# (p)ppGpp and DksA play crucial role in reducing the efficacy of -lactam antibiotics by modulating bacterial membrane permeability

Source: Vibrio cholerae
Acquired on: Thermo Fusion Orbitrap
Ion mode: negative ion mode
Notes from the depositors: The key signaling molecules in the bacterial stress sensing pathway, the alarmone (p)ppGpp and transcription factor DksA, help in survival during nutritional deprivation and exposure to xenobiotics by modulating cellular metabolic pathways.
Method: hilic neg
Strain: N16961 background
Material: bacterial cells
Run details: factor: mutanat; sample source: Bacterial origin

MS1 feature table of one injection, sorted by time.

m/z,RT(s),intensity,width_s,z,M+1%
458.800,995,4.9e3,176,-,-
108.902,997,4.8e4,68,-,-
117.056,997,8.7e3,375,-,-
550.795,997,5.2e3,40,-,-
171.103,999,3.5e4,369,-,-
218.006,999,9.9e3,330,-,-
648.791,999,5.2e3,146,-,-
282.252,1001,4.7e3,145,-,-
221.067,1002,4.5e3,19,-,-
203.023,1004,9.9e3,341,-,-
180.840,1004,5.5e3,14,-,-
390.295,1004,4.5e3,71,-,-
75.009,1006,4.7e4,35,-,-
88.004,1006,8.4e3,120,-,-
134.944,1006,5.9e3,157,-,-
103.003,1008,4.8e3,35,-,-
295.172,1009,9.1e3,43,-,-
257.198,1009,6.5e3,58,-,-
158.082,1009,4.9e3,75,-,-
228.008,1011,6.3e3,108,-,-
143.978,1011,4.7e3,105,-,-
141.056,1013,6.2e3,19,-,-
254.891,1015,5.4e3,89,-,-
115.040,1016,4.0e4,42,-,-
134.047,1016,3.9e4,61,-,-
179.038,1016,2.2e4,646,-,-
110.036,1016,6.8e3,10,-,-
518.874,1016,5.4e3,26,-,-
380.890,1016,5.4e3,161,-,-
172.958,1018,2.9e4,500,-,-
96.960,1018,5.7e3,66,-,-
194.956,1020,7.2e3,18,-,-
540.746,1020,5.3e3,154,-,-
161.045,1022,1.1e4,208,-,-
588.751,1022,4.6e3,52,-,-
272.970,1022,4.6e3,162,-,-
290.936,1023,5.6e3,173,-,-
306.853,1023,4.6e3,88,-,-
108.021,1023,4.5e3,16,-,-
299.003,1025,7.2e3,138,-,-
382.887,1025,5.7e3,52,-,-
530.850,1025,4.7e3,18,-,-
225.186,1025,4.4e3,10,-,-
630.820,1027,5.0e3,63,-,-
450.896,1027,4.5e3,44,-,-
187.010,1029,6.2e3,132,-,-
622.749,1029,4.7e3,23,-,-
317.220,1030,5.8e3,45,-,-
124.040,1034,1.3e4,172,-,-
394.878,1034,8.7e3,72,-,-
420.721,1034,4.5e3,66,-,-
624.746,1034,4.4e3,26,-,-
127.001,1036,4.1e4,53,-,-
310.935,1036,2.4e4,529,-,-
338.775,1036,4.8e3,80,-,-
75.009,1037,4.2e4,30,-,-
129.030,1037,5.7e3,28,-,-
157.994,1039,4.9e4,81,-,-
145.087,1039,1.1e4,567,-,-
173.082,1039,5.6e3,19,-,-
98.967,1041,4.5e4,35,-,-
386.865,1041,9.6e3,286,-,-
113.061,1041,5.4e3,182,-,-
195.077,1041,4.6e3,19,-,-
133.950,1041,4.4e3,65,-,-
115.040,1042,3.6e4,15,-,-
384.867,1042,1.4e4,435,-,-
542.918,1042,5.3e3,9,-,-
236.971,1042,5.3e3,150,-,-
474.941,1044,5.2e3,59,-,-
220.996,1044,4.6e3,138,-,-
114.019,1046,1.4e4,317,-,-
103.003,1046,5.6e3,129,-,-
100.004,1048,7.7e3,64,-,-
378.865,1048,4.8e3,49,-,-
127.040,1049,6.4e3,51,-,-
492.837,1049,6.3e3,100,-,-
530.850,1051,4.9e3,76,-,-
144.045,1051,4.7e3,53,-,-
176.936,1053,5.7e3,204,-,-
324.982,1055,4.4e3,108,-,-
215.010,1056,7.2e3,67,-,-
144.075,1056,4.6e3,12,-,-
99.020,1056,4.4e3,49,-,-
105.019,1058,2.9e4,48,-,-
267.197,1058,4.9e3,93,-,-
89.024,1062,5.7e4,72,-,-
98.025,1062,3.0e4,178,-,-
270.216,1062,4.5e3,70,-,-
108.902,1064,4.8e4,14,-,-
143.071,1064,3.4e4,49,-,-
115.040,1064,3.4e4,9,-,-
116.035,1064,1.5e4,615,-,-
151.040,1064,6.5e3,230,-,-
162.077,1064,5.0e3,53,-,-
670.838,1065,5.3e3,84,-,-
101.024,1067,4.5e4,107,-,-
296.919,1067,5.1e3,30,-,-
96.960,1067,5.1e3,101,-,-
169.087,1069,6.1e3,39,-,-
